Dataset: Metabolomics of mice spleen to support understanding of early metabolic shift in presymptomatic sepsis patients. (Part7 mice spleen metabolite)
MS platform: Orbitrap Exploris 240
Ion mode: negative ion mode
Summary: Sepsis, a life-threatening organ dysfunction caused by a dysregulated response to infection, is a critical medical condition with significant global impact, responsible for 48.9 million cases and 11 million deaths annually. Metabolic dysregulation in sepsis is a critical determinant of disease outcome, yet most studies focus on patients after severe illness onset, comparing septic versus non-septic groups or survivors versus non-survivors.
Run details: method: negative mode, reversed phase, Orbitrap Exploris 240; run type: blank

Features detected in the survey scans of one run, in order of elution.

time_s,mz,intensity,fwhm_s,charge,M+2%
576,306.859,3.3e4,9,-,-
576,348.839,2.8e4,4,-,-
576,204.897,2.7e4,9,-,-
576,557.871,2.5e4,5,-,-
576,402.851,2.3e4,5,-,-
577,539.102,5.2e4,3,-,-
577,178.904,3.7e4,62,-,-
577,309.174,3.6e4,9,-,-
577,209.929,2.5e4,8,-,-
577,261.881,2.4e4,11,-,-
578,705.411,4.9e4,3,-,-
578,617.767,4.3e4,36,-,-
578,121.923,4.1e4,65,-,-
578,87.925,3.7e4,59,-,-
578,266.897,3.1e4,3,-,-
578,538.826,2.9e4,14,-,-
578,675.079,2.5e4,3,-,-
578,177.962,2.4e4,5,-,-
578,158.893,5.0e4,49,-,-
578,256.868,3.5e4,24,-,-
578,192.890,3.4e4,16,-,-
578,132.923,2.9e4,23,-,-
578,231.939,2.8e4,16,-,-
578,208.977,2.8e4,9,-,-
579,176.949,3.7e4,23,-,-
579,556.719,3.3e4,5,-,-
579,748.723,3.3e4,5,-,-
579,455.787,2.4e4,9,-,-
579,102.933,6.3e4,7,-,-
579,407.879,3.1e4,12,-,-
579,324.846,2.7e4,5,-,-
579,333.864,2.7e4,7,-,-
580,186.888,3.8e4,37,-,-
581,241.914,6.4e4,11,-,-
581,175.962,4.6e4,13,-,-
581,271.874,4.1e4,5,-,-
581,181.907,3.4e4,5,-,-
581,397.138,3.3e4,7,-,-
581,451.808,2.8e4,3,-,-
581,211.911,2.6e4,5,-,-
581,123.911,2.4e4,3,-,-
581,616.768,3.6e4,6,-,-
581,164.896,3.6e4,12,-,-
581,477.778,2.4e4,9,-,-
582,790.695,2.6e4,7,-,-
582,464.164,2.5e4,9,-,-
582,403.850,2.4e4,6,-,-
583,223.901,8.9e4,5,-,-
583,544.819,4.1e4,58,-,-
583,288.936,3.5e4,19,-,-
583,187.098,3.0e4,14,-,-
583,262.858,2.7e4,5,-,-
583,327.906,3.6e4,7,-,-
583,519.778,3.5e4,56,-,-
583,488.808,2.7e4,5,-,-
583,466.796,2.4e4,13,-,-
584,308.864,3.9e4,36,-,-
584,539.826,3.3e4,5,-,-
584,204.897,3.0e4,12,-,-
584,594.838,2.9e4,11,-,-
584,386.859,2.5e4,5,-,-
585,117.000,2.6e4,5,-,-
585,147.935,2.5e4,19,-,-
585,744.784,3.5e4,11,-,-
585,450.842,3.1e4,16,-,-
585,124.891,2.8e4,7,-,-
586,330.899,3.4e4,14,-,-
586,216.870,3.1e4,14,-,-
586,166.994,3.0e4,11,-,-
586,669.750,2.9e4,14,-,-
586,204.974,2.7e4,7,-,-
586,598.780,2.6e4,6,-,-
587,200.859,7.7e4,10,-,-
587,83.931,4.8e4,44,-,-
587,260.917,4.4e4,28,-,-
587,132.923,4.3e4,15,-,-
587,171.947,3.7e4,26,-,-
587,319.890,3.0e4,12,-,-
587,202.929,2.6e4,15,-,-
587,102.934,7.2e4,5,-,-
587,321.872,3.2e4,8,-,-
587,162.934,3.1e4,7,-,-
587,324.908,3.1e4,3,-,-
587,748.725,3.1e4,4,-,-
587,482.811,2.5e4,6,-,-
588,483.792,3.3e4,24,-,-
588,157.863,3.1e4,9,-,-
588,173.876,3.1e4,10,-,-
588,320.833,3.0e4,5,-,-
588,231.939,2.5e4,11,-,-
588,217.859,2.4e4,6,-,-
588,94.917,2.3e4,7,-,-
589,305.860,5.1e4,81,-,-
589,325.907,3.7e4,66,-,-
589,149.004,3.3e4,13,-,-
589,357.922,3.0e4,20,-,-
589,306.859,3.5e4,9,-,-
589,766.695,3.3e4,14,-,-
589,89.941,3.3e4,18,-,-
589,152.978,2.6e4,12,-,-
589,161.884,2.6e4,4,-,-
589,174.865,2.6e4,11,-,-
589,337.876,2.5e4,14,-,-
590,610.810,4.8e4,172,-,-
590,290.890,3.6e4,13,-,-
590,348.839,3.5e4,11,-,-
590,218.952,3.5e4,9,-,-
590,306.908,3.4e4,21,-,-
590,417.849,3.3e4,18,-,-
590,178.960,3.0e4,7,-,-
590,860.679,2.8e4,11,-,-
590,392.893,2.3e4,6,-,-
591,353.212,4.5e4,3,-,-
591,176.949,2.8e4,14,-,-
591,330.827,2.6e4,5,-,-
591,175.962,5.2e4,10,-,-
591,327.831,5.0e4,60,-,-
591,393.894,4.6e4,38,-,-
591,186.114,3.0e4,6,-,-
592,147.939,4.0e4,106,-,-
592,288.937,3.3e4,4,-,-
592,285.853,3.2e4,16,-,-
592,335.881,2.7e4,8,-,-
593,223.951,3.6e4,66,-,-
593,393.172,3.1e4,5,-,-
593,557.813,2.9e4,7,-,-
593,588.821,2.5e4,6,-,-
593,367.877,2.3e4,7,-,-
594,342.854,4.4e4,41,-,-
594,164.895,4.2e4,14,-,-
594,165.895,3.3e4,9,-,-
594,236.920,2.6e4,3,-,-
594,468.816,2.5e4,9,-,-
595,214.926,3.0e4,9,-,-
595,654.720,2.6e4,6,-,-
595,257.919,4.4e4,34,-,-
595,624.707,3.9e4,20,-,-
595,384.874,3.6e4,17,-,-
595,130.984,3.1e4,18,-,-
595,330.899,2.9e4,5,-,-
595,159.009,2.9e4,7,-,-
595,262.858,2.8e4,7,-,-
595,206.966,2.5e4,18,-,-
596,212.911,7.6e4,7,-,-
596,248.922,3.8e4,9,-,-
596,227.901,3.6e4,5,-,-
596,259.872,3.2e4,5,-,-
596,208.922,2.7e4,6,-,-
596,201.867,2.7e4,5,-,-
596,488.780,2.2e4,4,-,-
597,198.932,5.3e4,71,-,-
597,174.926,4.7e4,19,-,-
597,251.938,3.7e4,16,-,-
597,644.851,3.2e4,6,-,-
597,173.876,2.7e4,6,-,-
597,102.934,8.2e4,7,-,-
597,289.895,5.1e4,78,-,-
597,147.942,3.4e4,26,-,-
597,451.808,3.0e4,11,-,-
597,100.953,2.9e4,5,-,-
598,616.768,3.4e4,5,-,-
598,204.974,3.1e4,12,-,-
599,266.896,4.1e4,14,-,-
599,131.944,4.0e4,9,-,-
599,166.994,3.2e4,25,-,-
599,372.901,3.2e4,13,-,-
599,225.905,3.1e4,9,-,-
599,181.907,2.5e4,8,-,-
599,619.016,6.2e4,3,-,-
599,302.874,4.0e4,47,-,-
599,274.960,3.9e4,11,-,-
599,335.881,3.3e4,12,-,-
599,778.711,2.7e4,3,-,-
599,414.851,2.7e4,10,-,-
599,221.954,2.7e4,6,-,-
599,261.881,2.4e4,5,-,-
600,224.909,4.9e4,16,-,-
600,690.750,4.3e4,41,-,-
600,320.834,3.3e4,14,-,-
600,125.870,3.0e4,18,-,-
600,285.853,2.9e4,5,-,-
600,363.883,2.3e4,9,-,-
600,575.975,2.2e4,6,-,-
601,793.691,3.9e4,47,-,-
601,343.893,2.9e4,6,-,-
601,450.842,2.5e4,8,-,-
601,327.831,5.2e4,11,-,-
601,305.870,3.9e4,34,-,-
601,236.920,3.0e4,7,-,-
601,403.850,2.7e4,7,-,-
601,538.826,2.5e4,5,-,-
601,488.808,2.4e4,14,-,-
602,102.934,7.3e4,4,-,-
602,353.849,6.8e4,18,-,-
602,485.131,4.8e4,6,-,-
602,162.934,3.5e4,11,-,-
602,117.000,3.3e4,28,-,-
602,271.874,2.7e4,7,-,-
602,231.939,2.6e4,9,-,-
602,466.796,2.2e4,15,-,-
603,553.118,4.2e4,8,-,-
603,624.754,4.1e4,36,-,-
603,424.178,4.0e4,5,-,-
603,621.106,3.1e4,3,-,-
603,309.174,2.9e4,18,-,-
603,404.954,2.6e4,4,-,-
603,390.098,6.2e4,3,-,-
603,341.076,5.9e4,3,-,-
603,475.175,4.5e4,9,-,-
603,474.781,4.2e4,76,-,-
603,189.889,4.1e4,38,-,-
603,321.872,3.2e4,3,-,-
603,137.896,3.1e4,8,-,-
603,330.826,2.4e4,12,-,-
604,370.041,4.3e4,3,-,-
604,517.779,3.8e4,44,-,-
604,214.926,3.1e4,5,-,-
604,350.858,3.0e4,14,-,-
604,666.842,2.9e4,9,-,-
604,261.889,2.8e4,7,-,-
604,337.876,2.6e4,6,-,-
605,325.907,3.6e4,13,-,-
605,149.004,3.4e4,17,-,-
605,119.033,3.3e4,5,-,-
605,147.935,3.1e4,16,-,-
605,181.907,3.1e4,13,-,-
606,426.829,4.4e4,97,-,-
606,178.961,3.7e4,12,-,-
606,216.870,3.5e4,7,-,-
606,75.009,3.4e4,18,-,-
606,266.896,3.3e4,7,-,-
606,114.949,3.3e4,5,-,-
606,288.937,3.2e4,8,-,-
606,136.906,2.7e4,19,-,-
606,148.939,2.4e4,5,-,-
606,159.008,2.3e4,5,-,-
607,458.862,4.7e4,79,-,-
607,582.881,3.7e4,59,-,-
607,594.838,3.2e4,11,-,-
607,330.899,2.9e4,10,-,-
607,209.929,2.8e4,5,-,-
607,276.896,2.8e4,13,-,-
607,217.872,2.7e4,11,-,-
607,344.864,2.7e4,5,-,-
607,174.952,2.5e4,6,-,-
607,102.934,7.4e4,5,-,-
607,146.884,4.2e4,102,-,-
607,262.858,3.8e4,39,-,-
607,348.839,3.6e4,7,-,-
607,251.915,3.5e4,30,-,-
607,100.953,2.9e4,9,-,-
607,211.911,2.8e4,5,-,-
608,657.717,3.6e4,13,-,-
608,477.778,3.5e4,14,-,-
608,231.871,3.5e4,59,-,-
608,290.890,3.4e4,10,-,-
608,187.098,3.0e4,7,-,-
608,306.859,2.3e4,4,-,-
609,518.832,4.6e4,34,-,-
609,355.849,2.9e4,5,-,-
609,206.966,2.6e4,4,-,-
609,203.074,2.5e4,5,-,-
609,483.792,2.4e4,7,-,-
609,358.841,5.0e4,17,-,-
609,89.941,3.7e4,25,-,-
609,669.749,3.7e4,45,-,-
609,221.954,2.8e4,7,-,-
609,137.896,2.6e4,6,-,-
609,522.776,2.5e4,6,-,-
610,147.942,3.9e4,3,-,-
610,130.984,3.5e4,11,-,-
610,407.879,3.3e4,7,-,-
610,271.874,3.1e4,5,-,-
610,624.707,3.8e4,24,-,-
610,343.893,3.6e4,6,-,-
610,218.868,3.0e4,6,-,-
610,342.854,2.9e4,7,-,-
610,174.865,2.5e4,4,-,-
611,114.949,4.0e4,7,-,-
611,124.891,3.7e4,24,-,-
611,611.718,3.2e4,8,-,-
611,538.801,3.0e4,6,-,-
612,474.192,4.5e4,46,-,-
612,365.885,3.1e4,9,-,-
612,189.940,2.7e4,10,-,-
612,544.818,4.0e4,20,-,-
612,357.922,3.8e4,24,-,-
612,131.944,3.4e4,22,-,-
612,679.705,3.3e4,13,-,-
612,333.864,3.2e4,5,-,-
612,211.911,2.7e4,9,-,-
612,306.908,2.6e4,8,-,-
613,102.933,8.7e4,6,-,-
613,527.807,6.4e4,10,-,-
613,417.849,3.7e4,14,-,-
613,152.978,3.1e4,9,-,-
613,262.888,2.9e4,9,-,-
613,337.876,2.2e4,5,-,-
614,496.790,5.1e4,73,-,-
614,104.929,3.8e4,21,-,-
614,202.929,3.0e4,9,-,-
614,204.897,3.0e4,7,-,-
614,204.974,2.9e4,7,-,-
614,520.910,2.2e4,7,-,-
614,624.754,4.2e4,16,-,-
614,860.677,3.2e4,4,-,-
614,494.815,2.6e4,12,-,-
614,320.834,2.4e4,13,-,-
615,127.867,3.1e4,8,-,-
615,206.966,2.6e4,7,-,-
615,236.920,2.5e4,9,-,-
615,187.873,2.5e4,7,-,-
616,102.934,7.2e4,7,-,-
616,176.949,3.5e4,18,-,-
616,171.947,3.5e4,12,-,-
616,165.894,3.2e4,7,-,-
616,342.825,2.8e4,13,-,-
616,200.859,4.4e4,9,-,-
616,271.874,3.7e4,4,-,-
616,426.103,3.2e4,11,-,-
616,187.097,2.7e4,4,-,-
617,218.868,2.8e4,5,-,-
617,495.791,2.6e4,7,-,-
618,299.259,4.2e4,5,-,-
618,233.890,3.4e4,38,-,-
618,292.883,3.1e4,11,-,-
618,159.887,3.0e4,15,-,-
618,324.908,3.0e4,26,-,-
618,372.901,4.0e4,16,-,-
618,507.876,3.9e4,7,-,-
618,178.904,3.9e4,29,-,-
618,365.884,3.6e4,37,-,-
618,544.819,3.5e4,7,-,-
618,324.846,3.3e4,7,-,-
618,481.793,2.7e4,16,-,-
618,248.922,2.6e4,14,-,-
618,214.926,2.6e4,7,-,-
619,608.735,3.7e4,6,-,-
619,464.164,3.5e4,41,-,-
619,450.842,3.5e4,7,-,-
619,477.778,3.4e4,6,-,-
619,355.849,3.3e4,23,-,-
619,101.981,3.3e4,12,-,-
619,444.182,3.0e4,3,-,-
619,404.954,2.9e4,8,-,-
619,137.896,2.6e4,3,-,-
619,154.974,2.6e4,7,-,-
619,177.952,2.4e4,6,-,-
620,204.974,3.6e4,16,-,-
620,482.812,3.3e4,7,-,-
620,173.876,3.2e4,31,-,-
620,159.008,3.1e4,7,-,-
620,339.858,2.5e4,5,-,-
620,299.824,2.5e4,7,-,-
620,256.921,2.4e4,10,-,-
620,132.960,2.3e4,3,-,-
620,515.823,8.9e4,3,-,-
620,418.846,4.0e4,9,-,-
620,660.710,3.9e4,9,-,-
620,126.905,3.4e4,9,-,-
620,500.785,2.9e4,7,-,-
620,191.946,2.6e4,9,-,-
620,591.763,2.4e4,5,-,-
621,519.778,4.4e4,30,-,-
621,308.864,4.3e4,18,-,-
621,155.897,4.2e4,41,-,-
621,288.936,3.5e4,15,-,-
621,100.953,3.4e4,9,-,-
621,468.817,3.2e4,13,-,-
621,394.818,3.1e4,8,-,-
621,152.978,3.1e4,5,-,-
621,321.872,2.9e4,13,-,-
621,177.962,2.7e4,5,-,-
621,214.880,2.7e4,5,-,-
621,463.890,2.6e4,17,-,-
621,209.928,2.5e4,16,-,-
621,526.774,2.3e4,7,-,-
622,181.908,3.6e4,8,-,-
622,328.890,3.1e4,7,-,-
622,203.074,2.6e4,3,-,-
622,498.850,2.5e4,12,-,-
622,748.725,2.3e4,5,-,-
622,191.932,5.0e4,78,-,-
622,218.952,3.5e4,46,-,-
622,141.936,3.5e4,17,-,-
622,330.899,3.0e4,11,-,-
622,231.939,2.8e4,29,-,-
622,350.858,2.7e4,8,-,-
622,414.851,2.7e4,3,-,-
623,654.806,5.0e4,45,-,-
623,149.004,3.6e4,16,-,-
623,582.881,3.5e4,22,-,-
623,579.812,3.3e4,5,-,-
623,204.897,3.0e4,10,-,-
623,347.841,2.8e4,7,-,-
623,208.977,2.3e4,7,-,-
624,293.179,4.5e4,11,-,-
624,384.874,4.1e4,5,-,-
624,357.922,3.9e4,16,-,-
624,318.798,3.8e4,30,-,-
